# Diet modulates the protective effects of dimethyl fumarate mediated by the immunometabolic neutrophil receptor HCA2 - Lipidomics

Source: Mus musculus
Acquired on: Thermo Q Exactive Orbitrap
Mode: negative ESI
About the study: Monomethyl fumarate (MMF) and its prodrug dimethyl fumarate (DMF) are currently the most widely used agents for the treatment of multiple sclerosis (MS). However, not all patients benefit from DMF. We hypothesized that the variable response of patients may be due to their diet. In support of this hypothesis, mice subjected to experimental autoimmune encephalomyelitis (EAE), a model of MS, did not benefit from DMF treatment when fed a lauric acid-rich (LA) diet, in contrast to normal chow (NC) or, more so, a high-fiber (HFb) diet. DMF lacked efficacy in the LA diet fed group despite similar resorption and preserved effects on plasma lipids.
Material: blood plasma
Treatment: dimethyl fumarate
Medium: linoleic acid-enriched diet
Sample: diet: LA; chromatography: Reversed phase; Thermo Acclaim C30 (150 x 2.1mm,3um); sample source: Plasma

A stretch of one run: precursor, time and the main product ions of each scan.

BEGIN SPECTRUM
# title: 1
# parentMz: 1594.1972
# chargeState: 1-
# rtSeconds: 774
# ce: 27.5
#Mass	intensity %
255.2333	79
281.2487	100
281.2777	10
283.2641	83
319.8235	10
508.3440	11
744.6191	11
746.5751	34
772.5813	46
1106.9843	9
END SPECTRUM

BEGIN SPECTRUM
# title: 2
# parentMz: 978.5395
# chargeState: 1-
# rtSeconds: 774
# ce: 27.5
#Mass	intensity %
91.9776	31
102.9504	36
146.9399	100
157.9019	9
190.9300	24
240.9436	10
250.9142	10
279.1001	8
END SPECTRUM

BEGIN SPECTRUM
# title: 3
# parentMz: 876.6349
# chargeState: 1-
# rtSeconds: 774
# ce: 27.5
#Mass	intensity %
89.0251	100
91.9738	21
91.9800	4
281.2483	20
283.2648	7
340.1266	3
375.1139	4
465.3371	3
518.2554	3
531.8284	3
END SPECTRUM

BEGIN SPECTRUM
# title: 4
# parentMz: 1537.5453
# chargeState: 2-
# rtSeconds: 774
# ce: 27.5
#Mass	intensity %
281.2486	91
283.2644	25
306.0833	19
480.7929	8
541.8294	8
772.5865	67
840.1401	9
1454.8832	100
1455.8728	33
2592.2773	11
END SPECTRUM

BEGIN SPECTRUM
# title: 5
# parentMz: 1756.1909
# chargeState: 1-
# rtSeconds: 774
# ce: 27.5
#Mass	intensity %
143.4645	51
174.4337	61
243.3776	62
247.6498	66
281.2479	100
401.2382	75
433.7567	67
476.5702	83
END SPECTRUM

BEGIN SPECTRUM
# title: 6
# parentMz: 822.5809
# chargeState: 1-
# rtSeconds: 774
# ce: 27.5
#Mass	intensity %
91.9719	12
91.9783	15
168.0435	3
281.2174	5
281.2486	100
283.2646	36
398.1372	3
406.1536	3
508.3389	6
772.5896	6
END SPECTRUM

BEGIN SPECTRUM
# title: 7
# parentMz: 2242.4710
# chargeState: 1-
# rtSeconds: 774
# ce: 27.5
#Mass	intensity %
236.9880	7
254.2355	9
306.0833	45
352.6217	8
842.9146	10
890.7162	13
1147.8031	14
1454.8871	100
1455.8658	24
1561.5518	12
END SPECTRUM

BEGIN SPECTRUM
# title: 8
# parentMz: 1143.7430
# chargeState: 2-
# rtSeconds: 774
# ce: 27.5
#Mass	intensity %
192.9339	72
208.2024	65
258.8622	63
277.1425	69
280.4174	69
299.5164	81
1006.5161	100
END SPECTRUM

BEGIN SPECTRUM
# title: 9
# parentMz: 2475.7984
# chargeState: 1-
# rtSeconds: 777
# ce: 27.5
#Mass	intensity %
281.2493	100
283.2627	28
346.8115	13
506.8578	28
514.7825	14
531.4028	18
690.0187	15
772.5914	38
800.4223	15
1839.5067	17
END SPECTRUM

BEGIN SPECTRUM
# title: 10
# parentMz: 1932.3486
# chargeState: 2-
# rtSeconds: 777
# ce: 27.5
#Mass	intensity %
281.2491	86
283.2648	23
306.0846	30
772.5910	56
773.5852	25
871.5224	19
1454.8721	100
1455.8809	54
1456.8983	30
2827.9253	21
END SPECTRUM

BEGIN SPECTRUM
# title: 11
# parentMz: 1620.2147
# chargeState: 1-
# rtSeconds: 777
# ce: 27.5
#Mass	intensity %
281.2487	100
283.2643	31
508.3398	6
772.5872	38
END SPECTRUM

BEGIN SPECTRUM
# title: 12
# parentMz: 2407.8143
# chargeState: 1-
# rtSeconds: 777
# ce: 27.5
#Mass	intensity %
281.2488	100
282.2526	6
283.2645	34
508.3410	7
772.5879	49
773.5914	8
END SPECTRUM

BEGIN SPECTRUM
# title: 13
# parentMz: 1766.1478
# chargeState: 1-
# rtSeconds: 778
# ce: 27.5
#Mass	intensity %
146.9395	75
154.1407	59
165.8280	85
210.0730	57
241.5570	73
251.8006	79
281.3904	70
375.1498	74
910.4086	92
1203.5524	100
END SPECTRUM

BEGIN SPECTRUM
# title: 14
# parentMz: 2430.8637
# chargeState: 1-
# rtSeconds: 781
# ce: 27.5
#Mass	intensity %
168.0440	6
195.0141	3
212.6397	3
281.2489	22
283.2628	3
422.4064	4
555.8298	4
772.5840	6
795.6406	100
796.6452	20
END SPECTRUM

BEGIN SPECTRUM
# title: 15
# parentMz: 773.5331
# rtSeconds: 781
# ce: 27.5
#Mass	intensity %
91.9780	3
168.0444	5
224.0696	3
281.2488	100
282.2521	73
283.2644	36
284.2678	23
509.3457	3
END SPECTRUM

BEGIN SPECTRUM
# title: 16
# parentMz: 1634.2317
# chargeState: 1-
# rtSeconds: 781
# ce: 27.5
#Mass	intensity %
173.8666	13
206.1383	14
213.7865	13
272.5358	20
281.2485	100
283.2648	46
477.1752	17
808.1761	19
941.9833	24
1576.8785	23
END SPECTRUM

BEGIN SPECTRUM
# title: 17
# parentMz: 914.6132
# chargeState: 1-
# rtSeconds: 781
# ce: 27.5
#Mass	intensity %
76.8930	11
91.9733	35
127.0025	100
132.1766	12
365.2876	12
374.7972	12
497.3170	12
701.1692	13
END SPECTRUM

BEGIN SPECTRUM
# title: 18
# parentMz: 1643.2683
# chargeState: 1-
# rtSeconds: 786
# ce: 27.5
#Mass	intensity %
168.0443	10
281.2488	7
283.2653	4
637.1528	2
687.1403	2
772.5858	4
795.6395	100
1051.4839	2
END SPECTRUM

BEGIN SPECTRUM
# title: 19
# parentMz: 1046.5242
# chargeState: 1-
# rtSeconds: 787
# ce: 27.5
#Mass	intensity %
91.9769	100
129.0533	27
190.9290	35
442.7094	32
597.3533	32
END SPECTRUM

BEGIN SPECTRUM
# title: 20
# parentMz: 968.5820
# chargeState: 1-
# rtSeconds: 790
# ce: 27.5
#Mass	intensity %
91.9741	7
112.9870	100
180.9745	4
906.7559	2
END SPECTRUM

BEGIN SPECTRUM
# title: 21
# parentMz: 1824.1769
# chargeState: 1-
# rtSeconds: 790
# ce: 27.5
#Mass	intensity %
160.3387	62
212.1561	74
320.6938	83
418.5249	96
510.6840	100
END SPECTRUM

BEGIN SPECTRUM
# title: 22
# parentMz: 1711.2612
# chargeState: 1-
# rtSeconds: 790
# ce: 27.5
#Mass	intensity %
132.0883	23
291.3499	29
337.2565	36
362.0239	32
690.1153	36
704.0299	43
795.6349	100
796.6440	97
END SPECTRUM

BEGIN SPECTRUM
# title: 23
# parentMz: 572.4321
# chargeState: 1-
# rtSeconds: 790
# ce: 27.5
#Mass	intensity %
91.9739	11
104.8887	2
195.1376	3
302.1355	3
323.8673	3
334.6946	3
393.0044	3
465.1548	3
481.7451	3
572.4326	100
END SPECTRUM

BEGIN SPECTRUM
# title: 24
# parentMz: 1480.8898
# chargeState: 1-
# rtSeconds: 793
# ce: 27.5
#Mass	intensity %
168.0426	39
168.0589	26
189.9718	30
306.0829	100
1480.8771	93
END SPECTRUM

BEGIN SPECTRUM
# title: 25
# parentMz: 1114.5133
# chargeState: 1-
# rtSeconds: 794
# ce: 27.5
#Mass	intensity %
91.9760	100
146.9398	50
190.9295	28
250.9315	27
277.1292	25
305.9146	26
END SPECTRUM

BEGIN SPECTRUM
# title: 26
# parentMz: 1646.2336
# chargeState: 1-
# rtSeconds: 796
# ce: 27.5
#Mass	intensity %
281.2494	100
282.2510	36
283.2643	49
307.2645	72
387.5948	17
446.6665	19
638.0510	20
683.7831	20
772.5839	21
1438.5658	24
END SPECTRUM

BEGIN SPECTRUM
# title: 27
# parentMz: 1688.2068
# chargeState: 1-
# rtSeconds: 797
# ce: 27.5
#Mass	intensity %
133.1348	42
137.0309	48
154.9961	50
160.6123	40
194.1898	46
240.7709	52
255.7359	55
280.5023	60
281.2484	100
767.9313	85
END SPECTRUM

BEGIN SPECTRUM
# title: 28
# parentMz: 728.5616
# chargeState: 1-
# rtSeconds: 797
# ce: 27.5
#Mass	intensity %
91.9722	6
91.9782	5
189.8322	3
263.0021	3
279.2022	5
279.2330	100
296.8598	3
327.3596	3
424.1841	3
466.3291	10
END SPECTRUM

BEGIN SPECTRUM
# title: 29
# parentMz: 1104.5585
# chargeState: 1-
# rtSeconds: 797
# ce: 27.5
#Mass	intensity %
91.9724	18
91.9787	16
112.9871	100
127.9790	6
180.9751	26
199.9827	6
248.9610	7
470.3010	6
END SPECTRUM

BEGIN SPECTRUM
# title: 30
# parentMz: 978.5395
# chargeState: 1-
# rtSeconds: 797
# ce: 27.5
#Mass	intensity %
91.9725	100
91.9791	66
113.0739	21
137.9002	21
169.0888	22
236.9859	20
248.8985	22
612.4092	20
915.8579	20
975.0405	20
END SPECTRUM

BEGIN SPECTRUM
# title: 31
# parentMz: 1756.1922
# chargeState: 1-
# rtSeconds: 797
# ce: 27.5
#Mass	intensity %
128.3154	59
133.7711	50
192.2866	60
249.8162	78
283.8276	78
653.2798	91
739.9495	100
1078.4148	100
1243.8726	100
END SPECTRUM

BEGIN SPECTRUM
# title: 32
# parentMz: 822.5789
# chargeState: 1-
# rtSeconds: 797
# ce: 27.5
#Mass	intensity %
91.9766	36
142.9373	8
169.8224	8
224.0688	8
232.1464	9
281.2487	100
283.2641	32
303.2321	16
452.8375	9
625.7087	9
END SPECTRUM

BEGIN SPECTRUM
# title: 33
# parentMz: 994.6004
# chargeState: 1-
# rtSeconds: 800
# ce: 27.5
#Mass	intensity %
80.1083	4
91.9755	22
112.9872	100
189.8259	5
314.8387	5
458.3148	5
653.5817	5
715.9818	5
974.0726	6
END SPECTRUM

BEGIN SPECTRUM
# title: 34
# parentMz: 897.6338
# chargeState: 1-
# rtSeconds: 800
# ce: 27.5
#Mass	intensity %
88.1205	8
91.9777	28
112.9871	100
358.0337	8
445.0976	9
469.4299	9
531.9250	9
769.6248	22
END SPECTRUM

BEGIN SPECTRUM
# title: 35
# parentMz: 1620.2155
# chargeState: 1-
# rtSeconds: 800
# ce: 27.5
#Mass	intensity %
207.5518	15
281.2493	100
281.2740	14
283.2668	40
308.0367	14
367.3217	15
423.3651	15
772.5839	50
775.6039	20
1130.3657	20
END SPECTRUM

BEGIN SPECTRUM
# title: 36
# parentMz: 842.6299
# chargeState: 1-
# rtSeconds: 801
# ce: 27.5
#Mass	intensity %
91.9733	44
121.1166	13
128.9935	13
130.8626	14
253.0489	16
305.2503	38
333.2805	100
511.3217	14
553.7981	16
END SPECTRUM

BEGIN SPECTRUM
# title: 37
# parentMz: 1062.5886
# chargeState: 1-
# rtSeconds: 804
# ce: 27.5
#Mass	intensity %
91.9754	29
112.9872	100
180.9746	9
509.1608	7
534.2932	6
703.9848	8
714.1695	6
735.5763	6
919.5127	7
951.8820	7
END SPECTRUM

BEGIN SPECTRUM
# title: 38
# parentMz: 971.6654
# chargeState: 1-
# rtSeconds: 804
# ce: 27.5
#Mass	intensity %
91.9722	66
91.9781	76
113.0260	100
191.0918	30
280.8317	34
381.2357	35
780.6071	39
925.8221	37
931.1658	38
END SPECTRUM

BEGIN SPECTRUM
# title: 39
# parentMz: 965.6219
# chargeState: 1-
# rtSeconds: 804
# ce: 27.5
#Mass	intensity %
69.9224	13
91.9751	59
112.9873	100
191.2070	14
289.2822	18
712.8462	17
769.6300	25
830.6652	16
END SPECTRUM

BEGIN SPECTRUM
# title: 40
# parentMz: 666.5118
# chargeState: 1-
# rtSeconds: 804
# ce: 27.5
#Mass	intensity %
54.9897	8
73.0421	9
88.8667	8
91.9725	21
91.9783	17
152.9970	49
241.2182	100
288.2926	17
377.2088	16
END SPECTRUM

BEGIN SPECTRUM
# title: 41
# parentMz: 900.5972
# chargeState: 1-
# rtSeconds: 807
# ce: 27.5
#Mass	intensity %
73.9505	3
91.9745	13
91.9796	4
112.9872	100
291.1592	4
684.4081	4
882.3183	3
END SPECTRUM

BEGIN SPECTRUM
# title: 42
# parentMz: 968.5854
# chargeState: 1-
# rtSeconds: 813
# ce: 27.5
#Mass	intensity %
91.9726	13
91.9784	9
112.9872	100
520.5878	6
633.1246	6
END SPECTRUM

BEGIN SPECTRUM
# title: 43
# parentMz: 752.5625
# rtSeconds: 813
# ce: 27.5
#Mass	intensity %
58.0823	7
76.0422	7
91.9720	29
91.9785	29
297.0434	9
305.2486	100
333.2811	45
419.1834	9
638.1093	9
END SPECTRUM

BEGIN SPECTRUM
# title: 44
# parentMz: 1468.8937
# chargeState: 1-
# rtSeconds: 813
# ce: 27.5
#Mass	intensity %
158.0473	23
273.0105	13
300.7707	14
306.0838	95
488.6589	17
1468.8835	100
END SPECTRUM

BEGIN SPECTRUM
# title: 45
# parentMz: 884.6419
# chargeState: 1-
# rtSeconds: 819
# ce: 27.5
#Mass	intensity %
91.9751	63
97.0010	14
164.1593	15
255.2342	19
279.2335	100
307.2653	33
309.2817	15
337.3115	45
361.3115	22
475.7256	14
END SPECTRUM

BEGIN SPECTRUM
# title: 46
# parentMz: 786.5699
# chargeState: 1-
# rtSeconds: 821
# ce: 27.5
#Mass	intensity %
91.9760	21
101.1014	4
128.1287	5
281.2487	100
786.5728	7
END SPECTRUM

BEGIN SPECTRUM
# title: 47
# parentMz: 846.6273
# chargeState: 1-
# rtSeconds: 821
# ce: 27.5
#Mass	intensity %
91.9745	21
281.2487	100
297.2793	29
324.7032	10
358.7625	9
END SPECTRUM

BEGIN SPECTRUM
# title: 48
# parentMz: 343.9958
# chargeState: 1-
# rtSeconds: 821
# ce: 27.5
#Mass	intensity %
67.0147	31
91.9753	48
106.9209	31
109.0295	33
208.8890	37
256.0167	74
300.0049	100
343.9937	87
END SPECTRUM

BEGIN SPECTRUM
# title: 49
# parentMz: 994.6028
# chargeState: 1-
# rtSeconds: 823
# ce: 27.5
#Mass	intensity %
91.9758	37
112.9870	100
299.3190	6
451.8928	8
458.1589	6
897.9910	7
END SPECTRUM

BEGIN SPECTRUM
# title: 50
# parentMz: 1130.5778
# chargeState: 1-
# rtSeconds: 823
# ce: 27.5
#Mass	intensity %
91.9768	37
112.9873	100
141.1886	6
180.9743	13
232.8938	7
248.9608	8
447.0175	7
END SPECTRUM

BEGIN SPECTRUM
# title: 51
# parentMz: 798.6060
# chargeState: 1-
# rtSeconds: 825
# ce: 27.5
#Mass	intensity %
91.9750	20
118.9219	5
239.0171	5
279.2335	100
283.2646	16
307.2647	34
311.2960	45
END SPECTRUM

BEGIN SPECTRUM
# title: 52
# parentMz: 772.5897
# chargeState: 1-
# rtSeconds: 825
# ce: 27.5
#Mass	intensity %
91.9772	21
174.0182	5
261.9026	6
281.2489	100
283.2643	32
END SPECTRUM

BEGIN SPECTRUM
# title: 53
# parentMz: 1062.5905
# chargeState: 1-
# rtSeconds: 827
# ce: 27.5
#Mass	intensity %
91.9738	21
97.9610	5
112.9872	100
115.1567	5
126.1654	5
322.2710	6
454.8522	6
639.2811	7
695.2177	6
END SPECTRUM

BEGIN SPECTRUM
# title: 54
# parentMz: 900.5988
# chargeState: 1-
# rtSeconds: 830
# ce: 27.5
#Mass	intensity %
91.9749	43
112.9873	100
125.8297	11
159.8291	12
183.8372	11
312.0679	14
383.6574	13
786.7338	13
880.8329	14
END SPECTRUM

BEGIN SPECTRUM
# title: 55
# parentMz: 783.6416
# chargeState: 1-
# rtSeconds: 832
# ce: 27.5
#Mass	intensity %
63.0227	6
78.9595	29
87.0755	7
91.9757	28
168.0441	92
209.9915	7
783.6373	100
END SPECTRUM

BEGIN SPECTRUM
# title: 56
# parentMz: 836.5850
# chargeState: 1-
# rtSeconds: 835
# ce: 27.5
#Mass	intensity %
91.9725	14
91.9784	10
259.2428	8
303.2328	100
348.1996	8
473.7834	6
550.3586	8
END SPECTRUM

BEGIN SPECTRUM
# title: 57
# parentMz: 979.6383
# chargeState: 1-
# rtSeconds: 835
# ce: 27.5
#Mass	intensity %
91.9720	12
91.9775	13
112.9870	100
120.9301	7
215.0007	7
224.8072	7
454.3799	8
674.6537	9
783.6370	14
933.7876	10
END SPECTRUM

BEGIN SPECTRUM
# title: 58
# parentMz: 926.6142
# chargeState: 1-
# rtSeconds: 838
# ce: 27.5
#Mass	intensity %
91.9737	46
109.0783	6
112.9872	100
558.4798	8
END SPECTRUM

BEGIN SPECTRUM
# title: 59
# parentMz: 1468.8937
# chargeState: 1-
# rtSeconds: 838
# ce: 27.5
#Mass	intensity %
101.0257	10
113.0261	10
158.0469	23
218.0672	8
262.0937	11
306.0832	100
634.6136	8
958.7229	15
1161.7981	26
1468.8889	94
END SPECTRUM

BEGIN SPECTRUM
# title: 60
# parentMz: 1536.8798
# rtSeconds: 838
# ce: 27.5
#Mass	intensity %
158.0464	13
163.2178	8
304.1044	8
306.0831	79
328.0653	40
439.1478	7
549.4161	7
958.7132	13
1161.8027	27
1468.8926	100
END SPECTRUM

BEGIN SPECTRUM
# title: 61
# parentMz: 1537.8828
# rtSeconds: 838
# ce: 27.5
#Mass	intensity %
113.0263	10
158.0474	10
262.0952	11
306.0837	63
307.0884	15
328.0656	42
1161.7986	17
1162.7993	24
1468.8885	21
1469.8964	100
END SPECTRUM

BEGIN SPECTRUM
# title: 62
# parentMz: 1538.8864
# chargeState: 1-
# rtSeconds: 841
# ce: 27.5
#Mass	intensity %
109.3768	23
109.5232	21
148.6867	20
201.1060	21
306.0844	67
328.0647	37
424.7988	24
1163.8022	34
1470.8888	100
1474.5559	26
END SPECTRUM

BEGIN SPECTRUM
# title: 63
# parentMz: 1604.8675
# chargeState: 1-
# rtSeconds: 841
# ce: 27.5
#Mass	intensity %
165.7679	15
249.5846	19
306.0828	66
328.0659	35
415.8574	25
847.1659	25
1468.9036	100
END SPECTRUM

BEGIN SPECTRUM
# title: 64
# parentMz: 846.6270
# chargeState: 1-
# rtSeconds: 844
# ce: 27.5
#Mass	intensity %
91.9739	40
168.0449	12
269.2496	12
281.2480	100
283.2639	28
295.2646	88
297.2794	27
309.2800	26
331.2652	62
786.6157	28
END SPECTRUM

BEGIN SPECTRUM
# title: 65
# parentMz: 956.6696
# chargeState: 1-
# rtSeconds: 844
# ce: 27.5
#Mass	intensity %
91.9774	64
112.9874	100
147.8495	20
190.9333	21
240.7780	22
282.6904	20
401.4733	22
486.9508	19
855.3541	20
END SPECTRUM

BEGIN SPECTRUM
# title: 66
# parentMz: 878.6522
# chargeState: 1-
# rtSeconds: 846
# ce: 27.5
#Mass	intensity %
68.0329	60
89.0251	76
331.7415	76
338.3169	88
449.8947	73
798.3552	100
END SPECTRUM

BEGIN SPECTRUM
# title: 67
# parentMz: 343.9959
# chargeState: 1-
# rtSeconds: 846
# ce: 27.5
#Mass	intensity %
91.9767	78
179.1548	18
233.0160	23
256.0151	32
300.0061	100
343.9942	59
END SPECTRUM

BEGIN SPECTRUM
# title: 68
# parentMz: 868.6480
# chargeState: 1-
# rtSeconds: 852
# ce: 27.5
#Mass	intensity %
91.9727	24
91.9789	15
97.9003	9
222.2832	10
331.2646	100
494.3605	14
569.2375	10
628.6214	12
808.6246	11
END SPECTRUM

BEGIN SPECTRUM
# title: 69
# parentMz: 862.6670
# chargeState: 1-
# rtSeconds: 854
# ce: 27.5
#Mass	intensity %
91.9770	100
101.0255	41
107.9198	23
127.1658	23
176.7863	25
182.8751	25
284.8012	24
361.4234	25
386.1097	29
410.3661	59
END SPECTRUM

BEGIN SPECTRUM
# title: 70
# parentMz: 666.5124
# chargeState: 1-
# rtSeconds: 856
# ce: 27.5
#Mass	intensity %
78.9597	19
91.9774	20
152.9969	41
198.1553	7
241.2174	100
241.2388	9
288.2929	39
377.2128	19
377.9272	7
395.2229	11
END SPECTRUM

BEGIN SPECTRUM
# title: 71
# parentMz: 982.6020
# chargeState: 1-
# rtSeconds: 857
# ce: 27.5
#Mass	intensity %
91.9757	41
112.9871	100
158.8188	8
214.9707	8
291.0902	8
562.5291	9
END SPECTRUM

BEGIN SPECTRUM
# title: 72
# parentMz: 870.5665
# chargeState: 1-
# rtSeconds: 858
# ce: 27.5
#Mass	intensity %
91.9733	86
137.8413	24
168.0448	24
283.2433	64
327.2333	100
492.3458	53
604.2826	28
660.1683	27
810.6579	62
833.1478	25
END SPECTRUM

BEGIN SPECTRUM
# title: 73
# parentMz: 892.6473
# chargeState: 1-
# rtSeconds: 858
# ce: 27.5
#Mass	intensity %
91.9747	93
260.0761	16
283.2435	36
303.2325	29
327.2330	100
394.1469	17
522.3923	49
525.3897	17
590.4886	18
END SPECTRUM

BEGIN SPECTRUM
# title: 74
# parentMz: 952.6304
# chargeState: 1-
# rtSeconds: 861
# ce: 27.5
#Mass	intensity %
84.9275	17
91.9757	100
107.9857	17
108.0902	23
112.9866	98
221.1642	19
362.4183	22
431.4778	22
936.5504	23
END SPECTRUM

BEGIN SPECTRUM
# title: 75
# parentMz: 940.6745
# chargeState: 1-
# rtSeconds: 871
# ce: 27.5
#Mass	intensity %
91.9768	69
112.9871	100
218.1391	19
306.1730	19
368.4039	22
398.2516	19
580.5601	20
END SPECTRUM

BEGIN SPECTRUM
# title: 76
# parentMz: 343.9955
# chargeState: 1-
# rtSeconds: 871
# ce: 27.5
#Mass	intensity %
91.9768	24
95.8764	24
103.9215	31
218.9529	23
256.0159	53
300.0055	100
300.3128	26
343.9958	85
END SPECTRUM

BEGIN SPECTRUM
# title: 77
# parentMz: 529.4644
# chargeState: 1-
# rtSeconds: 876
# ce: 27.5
#Mass	intensity %
52.0219	1
58.0260	1
91.9776	4
137.9929	1
192.7991	1
209.8019	2
328.0511	1
529.4631	100
END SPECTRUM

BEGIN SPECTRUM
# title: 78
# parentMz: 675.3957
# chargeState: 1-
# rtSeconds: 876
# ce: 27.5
#Mass	intensity %
91.9732	100
118.9949	37
289.7056	37
355.4410	41
493.1050	37
END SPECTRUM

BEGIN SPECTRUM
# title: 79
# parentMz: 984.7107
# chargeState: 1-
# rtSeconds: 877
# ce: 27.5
#Mass	intensity %
91.9731	13
246.1458	5
259.2427	12
283.2639	43
303.2331	100
480.3125	8
766.5413	11
END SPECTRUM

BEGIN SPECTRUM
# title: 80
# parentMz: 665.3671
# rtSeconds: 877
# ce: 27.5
#Mass	intensity %
91.9769	100
184.1155	36
201.0311	35
204.7953	32
241.2190	38
304.7165	35
467.9981	37
END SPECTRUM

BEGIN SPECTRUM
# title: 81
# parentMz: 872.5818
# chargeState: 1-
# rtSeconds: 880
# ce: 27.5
#Mass	intensity %
91.9755	69
279.2327	18
283.2437	45
290.1938	19
303.2325	100
307.2640	50
327.2331	66
369.7173	17
494.3667	31
723.9282	16
END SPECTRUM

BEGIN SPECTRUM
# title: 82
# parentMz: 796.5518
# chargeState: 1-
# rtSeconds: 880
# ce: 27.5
#Mass	intensity %
91.9724	9
91.9782	8
166.7907	4
200.8010	5
245.2788	4
281.2489	100
464.3161	7
559.2927	4
728.5643	9
END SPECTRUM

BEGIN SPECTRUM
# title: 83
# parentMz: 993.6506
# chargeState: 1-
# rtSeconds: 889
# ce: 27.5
#Mass	intensity %
91.9757	6
112.9872	100
168.0445	3
180.9740	3
797.6544	20
END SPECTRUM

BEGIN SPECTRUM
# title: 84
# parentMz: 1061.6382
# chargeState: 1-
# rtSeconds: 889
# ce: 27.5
#Mass	intensity %
91.9763	8
112.9872	100
180.9747	3
797.6562	5
END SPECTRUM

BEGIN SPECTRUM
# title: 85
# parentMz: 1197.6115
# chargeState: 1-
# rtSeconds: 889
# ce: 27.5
#Mass	intensity %
91.9737	42
91.9799	21
112.9873	100
180.9738	23
183.0686	14
248.9616	30
279.0400	12
985.2664	14
1161.8774	15
1166.1862	15
END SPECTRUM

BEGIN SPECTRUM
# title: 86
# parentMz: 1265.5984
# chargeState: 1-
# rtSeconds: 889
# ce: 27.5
#Mass	intensity %
91.9731	92
91.9795	41
112.9871	100
119.0378	22
122.0681	22
122.8340	20
248.9621	34
500.3481	20
704.0715	27
END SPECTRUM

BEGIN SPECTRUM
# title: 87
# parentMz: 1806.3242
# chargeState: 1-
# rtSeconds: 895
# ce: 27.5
#Mass	intensity %
127.6628	5
210.9164	6
235.1456	6
257.3896	8
273.4513	6
679.6834	9
797.6562	100
1004.9692	9
1467.2369	10
1674.0325	10
END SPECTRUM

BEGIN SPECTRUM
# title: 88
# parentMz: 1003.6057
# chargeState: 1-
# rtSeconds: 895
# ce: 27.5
#Mass	intensity %
78.9597	36
91.9722	50
91.9780	54
146.9399	100
152.8269	26
190.9299	28
303.8618	29
613.3486	30
803.2892	34
897.5656	31
END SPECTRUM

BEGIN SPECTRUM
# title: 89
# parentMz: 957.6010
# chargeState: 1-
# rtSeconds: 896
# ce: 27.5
#Mass	intensity %
78.9593	12
91.9759	100
112.0463	10
115.9227	11
433.8163	13
586.9311	14
797.4808	15
END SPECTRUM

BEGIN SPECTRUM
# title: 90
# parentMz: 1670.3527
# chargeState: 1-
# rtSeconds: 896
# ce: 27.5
#Mass	intensity %
168.0441	15
797.6552	100
798.6589	81
END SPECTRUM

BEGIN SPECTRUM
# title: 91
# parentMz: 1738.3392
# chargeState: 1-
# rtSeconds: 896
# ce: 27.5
#Mass	intensity %
168.0436	7
289.4820	3
365.1269	3
714.1424	4
797.6551	100
798.6603	58
END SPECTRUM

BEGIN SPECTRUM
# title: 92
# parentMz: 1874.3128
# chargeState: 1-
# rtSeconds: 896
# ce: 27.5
#Mass	intensity %
180.9734	22
399.0169	19
414.2884	19
418.3524	19
797.6535	100
798.6610	39
964.5739	24
997.7874	22
1472.5270	24
1751.3202	26
END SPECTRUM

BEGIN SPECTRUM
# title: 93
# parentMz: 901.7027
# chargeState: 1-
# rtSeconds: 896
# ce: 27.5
#Mass	intensity %
89.0251	100
91.9729	35
91.9790	12
168.0445	20
217.7882	9
263.8312	9
285.9439	9
398.6705	10
475.1430	10
797.6538	93
END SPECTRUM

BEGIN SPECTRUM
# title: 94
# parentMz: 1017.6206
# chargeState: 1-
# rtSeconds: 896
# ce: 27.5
#Mass	intensity %
91.9730	100
91.9791	62
384.7717	31
535.2801	32
END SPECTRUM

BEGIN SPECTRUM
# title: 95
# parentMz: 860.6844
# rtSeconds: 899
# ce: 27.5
#Mass	intensity %
78.9594	6
91.9739	6
168.0441	19
169.0477	4
281.2490	7
283.2643	36
309.2801	100
508.3389	4
799.6638	5
800.6637	47
END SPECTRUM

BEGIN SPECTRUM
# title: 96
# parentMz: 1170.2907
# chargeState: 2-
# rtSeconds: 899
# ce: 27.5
#Mass	intensity %
423.9461	54
663.4575	60
797.6542	100
1438.2642	78
1483.9191	70
1912.4364	83
END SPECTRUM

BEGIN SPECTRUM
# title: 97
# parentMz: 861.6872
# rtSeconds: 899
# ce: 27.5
#Mass	intensity %
91.9718	14
91.9784	17
168.0441	10
281.2493	9
282.2526	5
283.2645	36
284.2679	23
309.2799	100
310.2836	80
801.6608	28
END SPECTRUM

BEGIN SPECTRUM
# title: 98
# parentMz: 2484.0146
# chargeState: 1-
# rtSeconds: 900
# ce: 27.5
#Mass	intensity %
174.3261	6
231.8586	7
286.6295	7
340.0332	9
535.9431	9
571.1246	9
718.9346	9
797.6553	100
798.6582	22
1941.9275	11
END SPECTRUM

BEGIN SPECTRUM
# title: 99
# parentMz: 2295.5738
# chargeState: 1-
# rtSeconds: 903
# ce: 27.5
#Mass	intensity %
306.0829	54
1147.5676	33
1175.8163	42
1350.3914	36
1396.7122	36
1461.5078	38
1482.9005	100
1483.8943	49
1860.5227	37
2201.2593	35
END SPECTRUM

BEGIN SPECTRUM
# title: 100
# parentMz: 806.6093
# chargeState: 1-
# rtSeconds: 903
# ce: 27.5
#Mass	intensity %
70.0369	9
91.9758	43
140.8260	10
280.1968	14
303.2333	100
357.2801	41
466.3290	11
END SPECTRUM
